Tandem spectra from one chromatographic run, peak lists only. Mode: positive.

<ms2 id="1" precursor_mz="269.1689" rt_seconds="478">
<m_z>105.0324 123.0439 95.0849 229.0863 179.0720 137.0226 106.0364 95.0494 98.9824 123.1154 211.0710 210.1037 133.0350 179.1096 96.0783 115.0553 121.1019 254.0543 269.1716 165.0882 155.0827 212.0428</m_z>
<RelativeIntensity>100.00 17.71 12.61 11.11 11.01 9.01 7.91 6.60 6.01 5.40 4.90 4.50 4.21 4.00 3.90 3.90 3.90 3.90 3.90 3.80 3.70 3.70</RelativeIntensity>
</ms2>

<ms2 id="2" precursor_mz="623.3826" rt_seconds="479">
<m_z>623.3892 133.0851 102.0663 124.0798 323.0529 177.1118 146.0926 155.0984 144.0764 166.0896 117.0899 329.1866 595.3936 131.0697 168.1073 221.1398 188.1029 320.1803 324.0568 470.2142 115.0744 135.0915</m_z>
<RelativeIntensity>100.00 27.93 22.13 17.98 12.55 8.86 8.48 5.26 4.16 4.11 3.48 3.31 2.82 2.76 2.67 1.92 1.83 1.61 1.60 1.56 1.54 1.52</RelativeIntensity>
</ms2>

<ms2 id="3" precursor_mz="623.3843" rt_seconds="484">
<m_z>133.0853 102.0663 124.0797 177.1125 146.0932 144.0762 155.0985 623.3872 166.0910 117.0900 168.1069 131.0695 221.1388 188.1037 210.1169 190.1199 134.0890 323.0529 199.1256 193.1115 111.0720 115.0746</m_z>
<RelativeIntensity>100.00 74.02 63.28 38.09 31.81 21.51 17.81 13.22 12.92 12.44 11.43 10.17 9.15 8.22 7.17 6.95 6.90 6.00 5.42 5.16 5.04 4.91</RelativeIntensity>
</ms2>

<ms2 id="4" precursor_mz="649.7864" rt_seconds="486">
<m_z>133.0854 102.0662 124.0799 177.1121 146.0930 144.0762 155.0988 166.0903 168.1071 117.0905 221.1379 131.0699 134.0891 115.0739 113.0591 188.1034 190.1213 199.1258 210.1169 178.1153 111.0703 99.0787</m_z>
<RelativeIntensity>100.00 69.53 59.91 38.50 33.98 20.04 18.46 15.50 12.25 11.72 9.88 8.40 6.96 6.36 6.35 5.97 5.88 5.88 4.85 4.14 4.01 3.61</RelativeIntensity>
</ms2>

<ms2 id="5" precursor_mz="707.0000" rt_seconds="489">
<m_z>133.0851 102.0661 124.0802 177.1125 146.0929 155.0988 117.0903 166.0904 168.1076 144.0767 134.0882 131.0691 221.1403 199.1252 188.1026 115.0747 175.0950 232.1292 210.1163 125.0838 113.0586 178.1153</m_z>
<RelativeIntensity>100.00 56.98 54.30 39.18 30.40 18.32 18.08 12.89 12.87 11.42 8.56 8.50 6.95 6.35 6.13 4.49 3.96 3.94 3.74 3.59 3.57 3.37</RelativeIntensity>
</ms2>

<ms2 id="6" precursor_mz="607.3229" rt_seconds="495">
<m_z>133.0852 102.0663 124.0800 177.1125 146.0934 144.0759 285.1888 155.0986 166.0903 315.1595 117.0901 168.1070 188.1028 221.1387 131.0696 99.0797 111.0722 303.2001 190.1199 113.0584 134.0889 175.0965</m_z>
<RelativeIntensity>100.00 77.15 59.42 33.79 30.49 22.29 19.64 14.84 14.11 10.26 10.25 10.18 9.00 8.98 7.73 6.69 6.43 6.37 6.06 5.68 5.26 4.94</RelativeIntensity>
</ms2>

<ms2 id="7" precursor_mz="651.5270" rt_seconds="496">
<m_z>133.0853 102.0662 124.0795 177.1128 146.0927 325.1809 144.0764 166.0901 155.0989 117.0895 188.1036 168.1073 131.0696 221.1401 99.0790 648.1699 210.1171 232.1299 113.0585 134.0888 175.0963 190.1207</m_z>
<RelativeIntensity>100.00 67.33 63.67 45.61 40.09 27.95 26.83 22.57 16.63 13.76 11.13 10.55 9.09 8.23 7.95 7.55 7.40 6.84 6.43 6.36 5.67 5.47</RelativeIntensity>
</ms2>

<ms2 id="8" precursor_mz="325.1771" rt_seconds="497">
<m_z>325.1810 120.0798 117.0691 166.0870 121.0834 115.0540 118.0712 103.0527 167.0897 310.1578 261.1827 131.0849 298.0478 131.0474 152.9463 287.0543 262.1860 292.9752 149.0599 278.1538 114.0519 116.0578</m_z>
<RelativeIntensity>100.00 99.12 50.73 18.37 9.86 6.62 4.42 4.30 3.23 3.21 3.15 2.59 2.49 2.12 2.04 1.87 1.83 1.81 1.63 1.61 1.21 1.01</RelativeIntensity>
</ms2>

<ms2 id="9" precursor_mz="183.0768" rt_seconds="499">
<m_z>128.0615 115.0527 155.0850 153.0693 165.0701 129.0683 154.0758 152.0613 127.0534 155.0590 183.0807 141.0684 156.0874 116.0573 166.0746 156.0626 139.0547 163.0531 97.9669 117.0680 157.0648 164.0612</m_z>
<RelativeIntensity>100.00 96.58 95.21 85.01 82.18 79.79 50.93 45.29 33.18 24.98 24.50 18.02 13.44 13.06 10.58 9.34 8.48 7.53 7.06 6.38 5.72 5.15</RelativeIntensity>
</ms2>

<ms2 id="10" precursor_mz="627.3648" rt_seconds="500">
<m_z>325.1808 133.0852 102.0661 124.0797 326.1843 177.1124 146.0932 144.0767 155.0981 166.0899 327.1793 221.1385 188.1024 168.1071 117.0903 113.0580 339.0480 131.0696 232.1284 190.1202 115.0737 210.1163</m_z>
<RelativeIntensity>100.00 35.16 25.12 20.52 18.85 15.93 9.47 7.24 6.43 4.95 4.20 3.61 3.42 3.07 3.02 2.81 2.40 2.29 2.08 1.93 1.85 1.60</RelativeIntensity>
</ms2>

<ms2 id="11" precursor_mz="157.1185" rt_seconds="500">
<m_z>128.0613 115.0529 152.0612 153.0686 155.0599 155.0849 127.0530 129.0683 154.0764 126.0459 116.0582 95.0479 145.0658 129.0442 130.0726 102.0434 141.0695 117.0564 106.0484 116.9740 118.0627 131.0476</m_z>
<RelativeIntensity>100.00 71.88 45.39 43.51 41.48 35.30 34.23 30.27 17.21 13.75 9.39 8.14 6.93 5.36 5.17 3.66 3.59 3.34 3.03 2.96 2.77 2.77</RelativeIntensity>
</ms2>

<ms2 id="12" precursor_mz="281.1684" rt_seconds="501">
<m_z>220.0885 155.0834 192.0930 191.0864 109.0998 115.0527 128.0612 95.0841 165.0688 107.0839 153.0732 270.0515 119.0853 97.0628 105.0680 204.0932 117.0903 203.0876 135.0414 219.0842 199.0733 241.0753</m_z>
<RelativeIntensity>100.00 60.06 49.44 47.75 35.74 32.13 29.32 26.25 24.58 20.39 20.12 20.12 18.71 18.43 18.43 17.87 14.53 13.96 12.01 12.01 11.73 11.73</RelativeIntensity>
</ms2>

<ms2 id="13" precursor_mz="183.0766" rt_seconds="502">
<m_z>155.0848 165.0700 153.0691 115.0532 128.0614 154.0762 129.0687 152.0615 155.0599 127.0535 166.0735 141.0695 181.0650 156.0889 139.0533 164.0624 145.0646 116.0575 168.0571 130.0722 140.0606 105.0437</m_z>
<RelativeIntensity>100.00 98.68 90.23 89.79 66.46 42.48 39.62 36.79 34.45 27.10 14.55 14.36 13.92 11.82 9.37 8.86 7.87 7.76 7.41 4.21 4.12 3.83</RelativeIntensity>
</ms2>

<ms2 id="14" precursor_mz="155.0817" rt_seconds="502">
<m_z>128.0612 153.0692 115.0531 155.0845 152.0615 127.0534 129.0684 126.0458 145.0638 105.0433 116.0576 102.0444 151.0535 130.0728 129.0438 95.0477 101.0372 141.0695 139.0543 142.0775 150.0461 103.0505</m_z>
<RelativeIntensity>100.00 80.42 66.85 62.16 55.52 41.55 40.89 12.84 11.11 7.06 6.86 6.60 6.52 5.27 4.25 3.53 2.75 2.57 2.54 1.83 1.70 1.59</RelativeIntensity>
</ms2>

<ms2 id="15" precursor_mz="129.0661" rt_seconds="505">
<m_z>103.0535 129.0670 102.0470 115.0560 105.0449 127.0571 119.0459 106.0463 126.0461 116.0553 117.0683 105.0703</m_z>
<RelativeIntensity>100.00 90.91 77.79 43.44 30.30 26.27 19.19 17.17 17.17 16.17 13.13 12.13</RelativeIntensity>
</ms2>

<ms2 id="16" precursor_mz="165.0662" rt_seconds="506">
<m_z>165.0691 115.0530 139.0553 129.0682 152.0618 123.0042 117.0684 121.0745 128.0600 119.0841 136.9216 127.0488 103.0522 131.0520 102.0484 113.0414 107.0446 110.0944 112.9634 122.0932 120.0557 126.9638</m_z>
<RelativeIntensity>100.00 25.32 13.17 9.31 8.40 6.59 6.47 5.90 5.33 4.20 4.20 4.09 3.52 3.29 3.18 3.18 2.84 2.84 2.61 2.61 2.50 2.50</RelativeIntensity>
</ms2>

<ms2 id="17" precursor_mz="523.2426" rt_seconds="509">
<m_z>133.0854 102.0662 124.0792 177.1124 146.0930 144.0770 155.0981 241.1228 166.0908 281.1173 111.0720 240.0780 131.0698 505.2420 115.0738 159.0993 251.0458 199.0910 157.1227 168.1068 113.0605 105.0328</m_z>
<RelativeIntensity>100.00 99.80 58.11 33.18 28.12 26.73 19.32 14.58 8.79 8.37 7.53 6.62 5.72 5.66 5.42 5.18 5.06 4.88 4.57 4.57 4.39 4.33</RelativeIntensity>
</ms2>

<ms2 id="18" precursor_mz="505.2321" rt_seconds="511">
<m_z>133.0852 102.0662 124.0796 135.0905 177.1124 146.0934 248.1768 227.1742 249.0739 144.0753 188.1023 155.0977 389.2623 276.1724 168.1057 199.1824 117.0908 210.1199 155.0797 118.0632 106.0647 205.0485</m_z>
<RelativeIntensity>100.00 98.00 85.01 55.18 44.19 17.70 17.61 14.98 12.81 12.57 12.33 11.77 11.13 10.17 9.12 8.40 8.17 8.01 7.68 7.45 6.81 6.65</RelativeIntensity>
</ms2>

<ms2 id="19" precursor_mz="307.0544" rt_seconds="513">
<m_z>135.0907 118.0643 106.0643 199.1800 136.0939 248.1779 136.9738 209.1166 203.1561 95.0826 109.1011 227.1755 119.0671 105.0698 153.0550 237.1092 154.9833 108.0784 120.0794 204.1602 128.0631 133.0582</m_z>
<RelativeIntensity>100.00 43.77 23.56 20.07 17.46 9.75 9.16 7.49 6.84 6.76 5.96 5.53 5.16 4.65 4.22 4.00 3.93 3.78 3.56 3.34 3.27 2.84</RelativeIntensity>
</ms2>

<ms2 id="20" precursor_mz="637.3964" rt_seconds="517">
<m_z>133.0851 102.0663 124.0798 177.1124 146.0931 144.0764 155.0986 166.0901 117.0903 168.1068 188.1029 99.0791 221.1384 134.0891 131.0692 210.1158 111.0713 113.0585 115.0747 232.1291 157.1223 199.1251</m_z>
<RelativeIntensity>100.00 68.12 60.25 42.65 33.37 21.09 15.32 13.29 11.93 8.57 8.53 8.12 7.31 6.19 5.46 5.36 5.34 5.26 5.11 4.37 3.97 3.88</RelativeIntensity>
</ms2>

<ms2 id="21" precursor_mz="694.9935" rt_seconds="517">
<m_z>133.0854 124.0801 102.0662 177.1122 146.0936 144.0759 166.0900 155.0982 117.0895 210.1165 188.1036 99.0790 168.1067 221.1382 131.0694 115.0745 157.1222 190.1204 111.0720 134.0889 232.1312 199.1264</m_z>
<RelativeIntensity>100.00 50.63 49.88 41.43 27.32 23.24 19.04 14.72 14.14 11.08 10.84 10.30 10.15 8.39 7.53 6.94 6.60 6.10 6.09 5.66 5.53 5.03</RelativeIntensity>
</ms2>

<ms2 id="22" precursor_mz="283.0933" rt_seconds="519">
<m_z>283.0970 268.0732 250.0630 270.0524 269.0764 184.0517 241.0491 251.0668 240.0421 212.0468 267.0656 240.0770 239.0693 213.0544 222.0674 271.0547 242.0558 225.0545 210.0667 227.0334 197.0581 181.0654</m_z>
<RelativeIntensity>100.00 69.87 59.18 53.66 15.23 14.17 13.81 12.76 12.40 11.25 11.10 10.68 9.41 7.90 7.69 7.51 7.18 7.06 6.15 5.94 5.85 5.22</RelativeIntensity>
</ms2>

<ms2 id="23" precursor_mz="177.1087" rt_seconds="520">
<m_z>117.0698 115.0526 128.0622 106.0642 101.0009 157.0663 130.0743 105.0437 155.0599 103.0521 111.0783 129.0683 121.0742 171.0316 97.0096 120.0769 153.0705 119.0714 136.0262 98.9718 128.9423 123.9878</m_z>
<RelativeIntensity>100.00 86.13 82.86 59.28 35.64 30.57 29.17 28.25 24.07 23.14 20.84 20.84 19.45 19.45 18.05 16.66 15.73 14.36 13.89 13.43 13.43 12.04</RelativeIntensity>
</ms2>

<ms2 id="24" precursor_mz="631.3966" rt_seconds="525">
<m_z>327.1967 133.0852 102.0663 124.0798 328.2005 177.1121 146.0930 144.0761 117.0904 166.0904 155.0989 221.1389 329.1956 99.0794 168.1073 115.0744 188.1035 134.0891 210.1168 157.1221 232.1291 111.0721</m_z>
<RelativeIntensity>100.00 36.45 23.52 19.71 14.47 14.42 11.75 9.89 8.58 7.58 6.24 4.78 4.40 4.39 3.97 3.86 3.59 3.22 3.01 2.57 2.29 2.13</RelativeIntensity>
</ms2>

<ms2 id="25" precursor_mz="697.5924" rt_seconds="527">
<m_z>133.0856 102.0661 177.1116 124.0797 146.0924 155.0988 157.1233 144.0766 99.0787 117.0892 213.0907 166.0910 168.1069 188.1028 695.0045 694.6022 255.1392 232.1304 182.0585 671.1870 695.0620 695.2126</m_z>
<RelativeIntensity>100.00 70.75 52.98 42.16 35.03 25.12 20.28 19.24 18.32 18.32 16.93 16.70 12.67 10.02 9.68 9.22 8.98 8.64 8.29 8.29 8.18 8.06</RelativeIntensity>
</ms2>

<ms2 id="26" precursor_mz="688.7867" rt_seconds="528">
<m_z>133.0847 177.1124 146.0932 102.0661 124.0798 144.0767 155.0978 99.0793 221.1381 166.0900 117.0908 243.1525 168.1074 255.1401 188.1027 199.1246 157.1225 131.0703 193.1124 265.1679 115.0747 254.1438</m_z>
<RelativeIntensity>100.00 58.89 51.07 43.82 41.24 33.89 25.54 25.44 23.22 21.73 19.41 19.13 19.03 15.78 15.42 15.32 15.04 14.39 13.28 12.16 12.07 11.61</RelativeIntensity>
</ms2>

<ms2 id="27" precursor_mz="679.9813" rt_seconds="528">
<m_z>133.0845 177.1122 102.0658 124.0799 146.0928 190.1200 117.0906 155.0990 99.0789 255.1369 221.1375 168.1080 188.1039 677.3895 213.0919 199.1252 679.9865 166.0891 113.0576 677.1871 676.9864 265.1635</m_z>
<RelativeIntensity>100.00 79.44 53.66 52.25 48.78 35.94 35.18 34.01 32.10 30.69 30.18 20.92 18.62 18.36 18.10 17.59 16.43 16.31 15.92 15.27 14.25 12.84</RelativeIntensity>
</ms2>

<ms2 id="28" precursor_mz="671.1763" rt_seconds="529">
<m_z>133.0847 124.0796 102.0659 177.1106 255.1386 146.0930 144.0756 166.0890 117.0918 213.0922 111.0708 99.0792 668.1779 221.1187 668.3784 131.0697 294.8366 155.0970 302.1906 168.1066 157.1198 152.0591</m_z>
<RelativeIntensity>100.00 81.54 62.35 47.51 46.41 46.09 45.46 25.63 20.47 19.53 16.56 12.03 11.41 11.25 11.25 10.94 10.78 10.63 10.16 10.00 9.84 9.53</RelativeIntensity>
</ms2>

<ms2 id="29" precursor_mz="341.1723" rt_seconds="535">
<m_z>315.0507 341.1763 287.0550 272.0327 330.0739 301.0703 266.0555 312.0615 269.0448 326.2690 308.2601 227.0330 111.0539 297.0394 327.0882 313.0721 285.0453 240.0411 316.0565 129.0677 294.0537 185.0109</m_z>
<RelativeIntensity>100.00 92.58 67.87 44.65 41.36 40.77 31.84 31.84 31.54 31.25 28.27 25.29 24.40 24.11 23.51 22.62 21.42 20.24 17.55 15.77 15.77 15.48</RelativeIntensity>
</ms2>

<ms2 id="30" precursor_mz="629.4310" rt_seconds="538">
<m_z>133.0850 102.0661 124.0795 177.1123 146.0934 117.0902 276.1701 135.0911 144.0765 248.1762 241.1908 166.0904 213.1961 155.0980 389.2541 115.0745 134.0887 188.1021 168.1066 131.0689 221.1383 313.1809</m_z>
<RelativeIntensity>100.00 71.00 58.74 40.62 28.74 28.32 26.17 23.89 18.97 18.15 17.02 15.48 12.65 11.24 10.27 9.55 9.10 9.10 8.91 8.16 7.79 7.64</RelativeIntensity>
</ms2>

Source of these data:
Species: Photorhabdus or Xenorhabdus
MS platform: impact
Preparation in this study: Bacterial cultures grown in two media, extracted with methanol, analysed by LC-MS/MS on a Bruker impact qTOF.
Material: bacterial culture extract
Method: Bruker impact qTOF LC-MS/MS
Extract: methanol
Data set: PhotoXeno Thai screen
Accession: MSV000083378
